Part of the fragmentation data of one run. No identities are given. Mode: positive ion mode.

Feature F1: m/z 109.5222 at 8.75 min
87.005=1.00 77.999=0.11 96.010=0.10

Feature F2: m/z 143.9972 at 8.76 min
84.960=1.00 79.019=0.69 88.024=0.25 102.971=0.16 70.013=0.15 72.082=0.09 80.017=0.09 91.029=0.08 98.061=0.07 56.966=0.07 100.034=0.04 120.981=0.04

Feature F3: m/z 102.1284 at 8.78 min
102.128=1.00 56.966=0.78 79.019=0.71 88.024=0.32 70.013=0.17 74.097=0.10 61.041=0.08 58.066=0.03

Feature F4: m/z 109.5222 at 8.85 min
87.005=1.00 78.000=0.10 96.010=0.10

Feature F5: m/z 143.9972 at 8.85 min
84.960=1.00 79.019=0.78 88.024=0.34 102.971=0.16 70.013=0.15 72.082=0.09 91.029=0.09 80.017=0.08 56.966=0.07 98.061=0.07 100.034=0.04 120.981=0.04 89.022=0.04 125.987=0.03

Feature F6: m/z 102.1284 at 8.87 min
102.128=1.00 56.966=0.99 79.019=0.92 88.024=0.45 70.013=0.20 74.097=0.11 61.040=0.09 58.066=0.04 61.008=0.03

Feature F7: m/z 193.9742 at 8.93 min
170.974=1.00 135.045=0.50 130.017=0.31 59.050=0.29 170.959=0.29 108.962=0.29 142.979=0.25 141.971=0.24 134.061=0.24 152.949=0.22 101.060=0.21 162.055=0.19 111.969=0.17 58.066=0.14

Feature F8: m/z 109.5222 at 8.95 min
87.005=1.00 77.999=0.15 96.010=0.08

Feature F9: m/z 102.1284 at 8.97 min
102.128=1.00 56.966=0.88 79.019=0.70 88.024=0.36 70.013=0.18 74.097=0.11 61.041=0.07 58.066=0.03

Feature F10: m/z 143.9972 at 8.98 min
84.960=1.00 79.019=0.75 88.024=0.31 102.971=0.17 70.013=0.15 80.016=0.09 91.029=0.09 72.082=0.08 98.061=0.07 56.966=0.07 89.022=0.05 100.034=0.04 120.981=0.04

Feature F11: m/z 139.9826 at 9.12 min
116.966=1.00 139.982=0.90 80.946=0.18 74.097=0.08 98.956=0.07 56.966=0.06 98.985=0.05

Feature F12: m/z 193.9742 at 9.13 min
170.974=1.00 135.044=0.42 108.961=0.32 170.959=0.27 152.948=0.27 59.050=0.26 111.969=0.24 142.978=0.24 141.970=0.22 130.017=0.21 101.060=0.16 134.060=0.15 58.066=0.15 60.053=0.13

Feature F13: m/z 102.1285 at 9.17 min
102.128=1.00 56.966=0.87 79.019=0.83 88.024=0.36 70.013=0.19 74.097=0.11 61.040=0.09 58.066=0.03

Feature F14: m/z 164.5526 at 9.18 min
139.034=1.00 130.028=0.72 141.979=0.59 140.982=0.13 147.045=0.12 121.023=0.12 55.019=0.11 148.039=0.10 136.076=0.10 119.050=0.08 139.982=0.08 118.963=0.07 151.043=0.05 142.038=0.05

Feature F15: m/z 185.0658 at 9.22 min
84.960=1.00 143.997=0.36 139.034=0.32 125.987=0.27 117.980=0.25 130.028=0.24 102.971=0.15 114.957=0.10 161.970=0.09 116.972=0.07 114.092=0.06 115.964=0.06 132.967=0.05 153.044=0.05

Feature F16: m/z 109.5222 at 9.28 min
87.005=1.00 77.999=0.15 96.010=0.08 86.007=0.03

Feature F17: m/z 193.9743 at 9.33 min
170.974=1.00 135.044=0.44 170.959=0.33 59.050=0.31 152.948=0.29 108.961=0.26 130.017=0.24 101.060=0.23 142.979=0.21 141.971=0.20 111.969=0.14 58.066=0.13 134.060=0.07 162.055=0.05

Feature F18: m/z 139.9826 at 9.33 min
116.966=1.00 139.982=0.83 80.946=0.14 98.956=0.08 74.097=0.07 56.966=0.05 98.985=0.04

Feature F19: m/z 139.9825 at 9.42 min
116.966=1.00 139.982=0.84 80.946=0.16 98.956=0.08 74.097=0.08 98.985=0.05 56.966=0.04

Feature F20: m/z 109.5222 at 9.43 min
87.005=1.00 77.999=0.16 96.010=0.07

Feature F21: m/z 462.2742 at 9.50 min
147.047=1.00 409.226=0.36 145.068=0.26 191.074=0.26 95.017=0.24 77.006=0.13 189.094=0.11 235.100=0.06 165.058=0.06 121.032=0.04 462.276=0.04 367.179=0.04 279.126=0.04

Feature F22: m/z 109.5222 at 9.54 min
87.005=1.00 77.999=0.15 96.010=0.08

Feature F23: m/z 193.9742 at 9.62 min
170.973=1.00 135.044=0.45 170.959=0.36 108.962=0.34 130.017=0.31 141.970=0.27 152.949=0.25 59.050=0.24 101.060=0.18 142.979=0.18 58.066=0.09 111.969=0.08 129.979=0.08 162.055=0.06

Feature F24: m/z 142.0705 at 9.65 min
57.071=1.00 55.055=0.36 119.055=0.20 119.002=0.15 113.964=0.12 101.097=0.11 83.086=0.10 116.967=0.09 118.963=0.08 56.966=0.07 131.974=0.06 139.983=0.05 91.023=0.04 128.060=0.04

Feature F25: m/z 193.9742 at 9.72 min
170.973=1.00 130.017=0.33 135.044=0.32 170.959=0.29 108.961=0.27 59.050=0.27 152.947=0.24 141.971=0.21 142.978=0.19 101.060=0.17 58.066=0.17 111.969=0.15 60.053=0.13 134.060=0.06

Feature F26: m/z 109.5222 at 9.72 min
87.005=1.00 77.999=0.14 96.010=0.08

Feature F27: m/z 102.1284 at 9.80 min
102.128=1.00 56.966=0.74 79.019=0.65 88.024=0.34 70.013=0.17 74.097=0.12 61.040=0.11 58.066=0.03

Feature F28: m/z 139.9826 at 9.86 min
116.966=1.00 139.982=0.84 80.946=0.15 74.097=0.09 98.956=0.07 98.985=0.07 56.966=0.04

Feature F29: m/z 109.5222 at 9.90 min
87.005=1.00 77.999=0.14 96.010=0.08

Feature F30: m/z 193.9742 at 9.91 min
170.974=1.00 135.044=0.51 170.959=0.36 59.050=0.32 130.017=0.31 152.947=0.31 108.962=0.30 101.060=0.27 141.970=0.27 142.979=0.25 111.969=0.20 58.066=0.15 60.053=0.07 129.980=0.06

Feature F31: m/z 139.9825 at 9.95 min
116.966=1.00 139.982=0.78 80.946=0.14 74.097=0.07 98.956=0.06 98.985=0.05 56.966=0.05

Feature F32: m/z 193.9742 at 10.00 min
170.974=1.00 135.045=0.46 170.959=0.37 108.962=0.32 130.017=0.30 142.978=0.25 152.948=0.24 59.050=0.23 141.971=0.20 101.060=0.15 58.066=0.14 129.979=0.13 60.053=0.07 156.958=0.07

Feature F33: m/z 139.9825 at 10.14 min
116.966=1.00 139.982=0.82 80.946=0.13 74.097=0.09 98.956=0.07 56.966=0.06 98.985=0.05

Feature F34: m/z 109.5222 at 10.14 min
87.005=1.00 77.999=0.15 96.010=0.08

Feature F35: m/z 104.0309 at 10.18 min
58.066=1.00 87.045=0.38 60.958=0.29 81.015=0.23 86.061=0.20 90.020=0.11 60.082=0.09 69.034=0.07 72.010=0.06 62.061=0.06 61.040=0.05

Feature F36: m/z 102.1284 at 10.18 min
102.128=1.00 56.966=0.78 79.019=0.68 88.024=0.39 70.013=0.15 61.040=0.11 74.097=0.10 58.066=0.03

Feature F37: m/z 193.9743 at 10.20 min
170.974=1.00 135.044=0.50 130.017=0.42 170.959=0.40 108.961=0.35 152.949=0.33 142.979=0.28 59.050=0.28 141.971=0.28 111.969=0.21 58.066=0.21 101.060=0.20 60.053=0.16 129.979=0.13

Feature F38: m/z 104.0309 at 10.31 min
58.066=1.00 87.045=0.38 60.959=0.24 81.015=0.22 86.061=0.17 60.082=0.10 90.020=0.09 69.034=0.08 62.061=0.07 72.010=0.05 73.065=0.04

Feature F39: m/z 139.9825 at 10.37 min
116.966=1.00 139.982=0.84 80.946=0.14 74.097=0.09 98.956=0.07 56.966=0.06 98.985=0.06

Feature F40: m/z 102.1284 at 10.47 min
102.128=1.00 56.966=0.95 79.019=0.78 88.024=0.37 70.013=0.23 61.040=0.10 74.097=0.10 58.066=0.03

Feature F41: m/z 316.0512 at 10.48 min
244.006=1.00 275.024=0.61 220.990=0.36 293.035=0.27 239.000=0.15 262.016=0.06 203.987=0.04 316.051=0.04 252.008=0.04

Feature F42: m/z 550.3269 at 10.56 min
147.048=1.00 191.074=0.32 95.017=0.27 497.279=0.26 145.068=0.22 77.006=0.15 235.100=0.11 189.095=0.09 550.326=0.08 165.058=0.06 121.032=0.05

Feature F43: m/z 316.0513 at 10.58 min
244.006=1.00 275.024=0.69 220.990=0.34 293.035=0.32 239.000=0.16 262.017=0.08 316.052=0.06 252.008=0.05 203.988=0.04 221.999=0.03

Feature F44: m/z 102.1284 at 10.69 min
102.128=1.00 56.966=0.96 79.019=0.90 88.024=0.40 70.013=0.21 61.040=0.13 74.097=0.11

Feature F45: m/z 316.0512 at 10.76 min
275.024=1.00 244.006=0.37 293.035=0.26 203.987=0.15 220.990=0.14 219.982=0.12 252.008=0.11 233.962=0.08 270.019=0.08 221.998=0.08 239.001=0.06 237.993=0.06 316.051=0.05 233.997=0.05

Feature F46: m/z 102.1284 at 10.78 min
102.128=1.00 56.966=0.96 79.019=0.87 88.024=0.45 70.013=0.22 74.097=0.12 61.040=0.12 58.066=0.03

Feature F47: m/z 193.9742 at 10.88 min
170.973=1.00 135.044=0.54 108.962=0.41 130.017=0.38 170.959=0.37 152.948=0.34 59.050=0.32 142.979=0.29 141.971=0.24 111.969=0.22 60.053=0.16 101.060=0.09 107.961=0.08 58.066=0.07

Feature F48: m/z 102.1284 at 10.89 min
102.128=1.00 56.966=0.96 79.019=0.79 88.024=0.38 70.013=0.22 74.097=0.11 61.040=0.10

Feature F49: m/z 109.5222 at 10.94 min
87.005=1.00 77.999=0.13 96.010=0.07

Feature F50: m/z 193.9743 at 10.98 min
170.973=1.00 135.044=0.68 130.017=0.51 59.050=0.47 170.958=0.42 108.962=0.40 152.947=0.33 142.979=0.29 141.971=0.27 111.969=0.19 101.060=0.18 60.053=0.11 58.066=0.10 129.979=0.07

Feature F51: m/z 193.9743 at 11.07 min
170.974=1.00 59.050=0.67 170.959=0.48 135.044=0.43 130.017=0.36 108.962=0.35 152.949=0.28 58.066=0.27 142.978=0.25 60.053=0.19 141.971=0.19 111.969=0.18 101.060=0.17 101.097=0.08

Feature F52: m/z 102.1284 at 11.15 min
102.128=1.00 56.966=0.99 79.019=0.87 88.024=0.43 70.013=0.21 61.040=0.14 74.097=0.11 58.066=0.03

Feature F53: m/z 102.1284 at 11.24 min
102.128=1.00 79.019=0.85 56.966=0.81 88.024=0.35 70.013=0.13 74.097=0.11 61.040=0.11 58.066=0.03

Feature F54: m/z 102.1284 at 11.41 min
102.128=1.00 56.966=0.96 79.019=0.91 88.024=0.47 70.013=0.23 61.040=0.14 74.097=0.11 58.066=0.03

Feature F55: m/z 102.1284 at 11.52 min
102.128=1.00 56.966=0.69 79.019=0.63 88.024=0.30 70.013=0.15 61.040=0.13 74.097=0.12 58.066=0.03

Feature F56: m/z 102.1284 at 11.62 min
102.128=1.00 56.966=0.70 79.019=0.61 88.024=0.33 70.013=0.15 61.040=0.13 74.097=0.12 58.066=0.02

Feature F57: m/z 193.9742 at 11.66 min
170.974=1.00 59.050=0.64 135.044=0.55 130.017=0.48 170.959=0.46 152.948=0.34 108.962=0.32 141.971=0.24 142.978=0.22 101.060=0.21 111.969=0.17 58.066=0.16 60.053=0.10 129.979=0.05

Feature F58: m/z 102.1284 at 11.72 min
102.128=1.00 56.966=0.80 79.019=0.75 88.024=0.36 70.013=0.16 61.040=0.15 74.097=0.11 58.066=0.03

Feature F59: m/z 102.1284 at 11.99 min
56.966=1.00 102.128=0.91 79.019=0.89 88.024=0.37 70.013=0.22 61.041=0.12 74.097=0.09 58.066=0.03

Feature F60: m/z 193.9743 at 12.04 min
170.973=1.00 135.044=0.52 170.959=0.51 108.961=0.44 59.050=0.41 130.017=0.35 152.948=0.33 142.978=0.24 141.971=0.21 58.066=0.15 111.969=0.15 107.960=0.09 101.060=0.08 60.053=0.06

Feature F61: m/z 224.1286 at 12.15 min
141.959=1.00 159.969=0.98 113.964=0.60 200.973=0.54 155.975=0.27 131.975=0.18 177.956=0.17 156.983=0.17 182.986=0.10 73.066=0.09 179.070=0.08 174.993=0.07 72.938=0.06 97.969=0.05

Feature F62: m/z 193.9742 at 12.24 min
170.973=1.00 135.045=0.46 170.959=0.45 108.961=0.36 130.017=0.31 59.050=0.28 152.948=0.26 141.971=0.22 142.978=0.19 111.969=0.16 101.060=0.15 129.979=0.13 107.961=0.11 58.066=0.06

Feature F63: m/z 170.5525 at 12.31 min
136.028=1.00 88.953=0.28 127.023=0.28 113.964=0.22 145.034=0.15 89.072=0.11 131.975=0.10 56.966=0.09 128.951=0.07 121.023=0.06 119.050=0.05 120.015=0.05 148.019=0.05 130.008=0.05

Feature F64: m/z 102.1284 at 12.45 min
102.128=1.00 56.966=0.95 79.019=0.76 88.024=0.40 70.013=0.19 61.040=0.14 74.097=0.11 58.066=0.04

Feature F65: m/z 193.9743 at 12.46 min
170.974=1.00 135.044=0.55 170.959=0.48 130.017=0.40 152.948=0.38 108.962=0.38 59.050=0.33 142.979=0.28 141.971=0.18 101.060=0.17 111.969=0.09 58.066=0.09 60.053=0.08 107.961=0.06

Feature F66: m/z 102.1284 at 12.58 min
102.128=1.00 56.966=0.91 79.019=0.84 88.024=0.51 70.013=0.19 61.041=0.14 74.097=0.11 58.066=0.03

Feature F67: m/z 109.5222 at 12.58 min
87.005=1.00 77.999=0.14 96.010=0.07

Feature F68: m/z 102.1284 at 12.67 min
102.128=1.00 56.966=0.93 79.019=0.74 88.024=0.42 70.013=0.21 61.041=0.15 74.097=0.12 58.066=0.03

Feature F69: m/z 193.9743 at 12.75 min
170.974=1.00 135.044=0.61 170.958=0.54 59.050=0.53 152.948=0.48 130.017=0.42 108.961=0.30 141.971=0.26 142.978=0.22 60.053=0.21 58.066=0.18 111.969=0.17 101.060=0.15 148.028=0.10

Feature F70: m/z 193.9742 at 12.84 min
170.974=1.00 135.045=0.48 170.959=0.44 152.948=0.37 108.961=0.36 59.050=0.35 130.017=0.34 141.970=0.25 142.978=0.23 101.060=0.17 58.066=0.15 60.053=0.12 111.969=0.07 156.958=0.04

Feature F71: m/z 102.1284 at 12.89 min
102.128=1.00 56.966=0.93 79.019=0.82 88.024=0.45 70.013=0.22 61.040=0.15 74.097=0.09 85.029=0.04 58.066=0.03

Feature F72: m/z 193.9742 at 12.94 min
170.974=1.00 170.958=0.61 130.017=0.51 135.044=0.47 59.050=0.41 108.962=0.30 152.948=0.29 58.066=0.27 141.971=0.24 142.978=0.22 60.053=0.17 101.060=0.16 111.969=0.14 153.033=0.08

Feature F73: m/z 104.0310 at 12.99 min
58.066=1.00 87.045=0.36 60.959=0.23 86.061=0.19 81.015=0.17 90.020=0.12 62.061=0.08 60.082=0.08 69.034=0.07 72.010=0.05 73.066=0.04 61.040=0.04

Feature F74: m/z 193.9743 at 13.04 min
170.974=1.00 135.044=0.53 170.959=0.39 108.961=0.33 130.017=0.33 141.970=0.33 59.050=0.30 142.979=0.29 152.949=0.29 58.066=0.20 60.053=0.19 101.060=0.18 107.960=0.15 111.969=0.08

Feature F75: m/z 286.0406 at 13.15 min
245.014=1.00 240.008=0.34 221.998=0.30 263.024=0.30 235.977=0.19 286.040=0.06 203.986=0.04

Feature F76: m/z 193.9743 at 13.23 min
170.974=1.00 135.044=0.57 170.959=0.44 59.050=0.41 108.962=0.41 130.017=0.34 152.947=0.32 142.978=0.28 141.971=0.28 111.969=0.19 101.060=0.17 60.053=0.16 58.066=0.09 107.960=0.05

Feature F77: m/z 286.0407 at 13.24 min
245.014=1.00 263.024=0.34 240.008=0.31 221.998=0.28 235.977=0.19 286.040=0.06

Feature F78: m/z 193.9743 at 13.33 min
170.974=1.00 130.017=0.48 170.959=0.47 135.044=0.43 152.947=0.38 59.050=0.38 108.962=0.32 141.971=0.28 142.979=0.25 111.969=0.24 58.066=0.17 101.060=0.16 60.053=0.07 112.007=0.06

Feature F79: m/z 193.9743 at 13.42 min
170.973=1.00 135.044=0.63 170.959=0.61 130.017=0.52 59.050=0.44 108.962=0.40 152.947=0.40 142.978=0.35 141.970=0.26 101.060=0.26 107.961=0.16 58.066=0.11 111.969=0.11 60.053=0.08

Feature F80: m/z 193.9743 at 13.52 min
170.973=1.00 135.044=0.46 59.050=0.35 130.017=0.33 170.959=0.32 108.962=0.31 142.978=0.22 141.971=0.22 152.948=0.21 60.053=0.19 101.060=0.17 58.066=0.07 148.028=0.07 111.969=0.07

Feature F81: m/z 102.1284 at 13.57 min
102.128=1.00 56.966=0.95 79.019=0.85 88.024=0.44 70.013=0.17 61.041=0.17 74.097=0.11 58.066=0.03

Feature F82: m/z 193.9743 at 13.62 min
170.974=1.00 135.044=0.57 170.958=0.54 59.050=0.47 130.017=0.47 152.949=0.37 108.962=0.33 141.970=0.31 142.978=0.25 58.066=0.21 111.969=0.20 148.027=0.18 101.060=0.10 129.979=0.10

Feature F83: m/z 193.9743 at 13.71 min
170.974=1.00 135.044=0.58 170.959=0.37 130.017=0.34 108.961=0.31 141.971=0.30 152.948=0.28 59.050=0.26 142.979=0.21 58.066=0.21 101.060=0.21 111.969=0.13 60.053=0.07 107.961=0.06

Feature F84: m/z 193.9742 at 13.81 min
170.974=1.00 135.045=0.50 130.017=0.35 59.050=0.33 170.959=0.32 108.962=0.30 152.949=0.29 142.978=0.24 101.060=0.19 141.971=0.18 58.066=0.15 111.969=0.12 60.053=0.07 107.961=0.07

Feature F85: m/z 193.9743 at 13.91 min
170.974=1.00 135.044=0.69 130.017=0.49 170.959=0.46 108.962=0.42 152.947=0.40 59.050=0.37 142.979=0.31 101.060=0.23 141.971=0.23 58.066=0.22 111.969=0.20 60.053=0.16 107.960=0.06

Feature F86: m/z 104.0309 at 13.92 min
58.066=1.00 87.045=0.43 86.061=0.20 60.959=0.19 81.015=0.16 60.082=0.11 69.034=0.08 62.061=0.08 90.020=0.08

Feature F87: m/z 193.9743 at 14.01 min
170.974=1.00 170.958=0.57 135.044=0.51 59.050=0.44 130.017=0.42 152.948=0.39 108.962=0.30 141.971=0.29 142.979=0.27 58.066=0.24 111.969=0.10 60.053=0.10 148.028=0.09 101.060=0.08

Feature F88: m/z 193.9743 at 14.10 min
170.974=1.00 135.044=0.58 130.017=0.54 170.959=0.52 152.948=0.34 59.050=0.34 108.962=0.30 101.060=0.28 142.978=0.27 141.970=0.21 60.053=0.18 58.066=0.08 148.027=0.07 111.969=0.07

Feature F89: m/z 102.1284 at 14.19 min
56.966=1.00 102.128=0.96 79.019=0.93 88.024=0.45 70.013=0.23 61.040=0.20 74.097=0.11 58.066=0.04

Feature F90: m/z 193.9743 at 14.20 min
170.973=1.00 135.044=0.57 170.959=0.44 152.948=0.35 130.017=0.34 108.961=0.33 59.050=0.31 141.971=0.30 142.978=0.21 101.060=0.21 58.066=0.13 60.053=0.07 111.969=0.07 129.980=0.06

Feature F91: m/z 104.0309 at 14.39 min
58.066=1.00 87.045=0.47 86.061=0.20 60.958=0.17 81.015=0.15 69.034=0.09 60.082=0.08 62.061=0.08 90.020=0.06 73.065=0.05 61.040=0.04

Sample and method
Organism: Piper betle
MS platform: Q Exactive
Material: leaf
Title: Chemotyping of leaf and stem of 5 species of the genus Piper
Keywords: piper
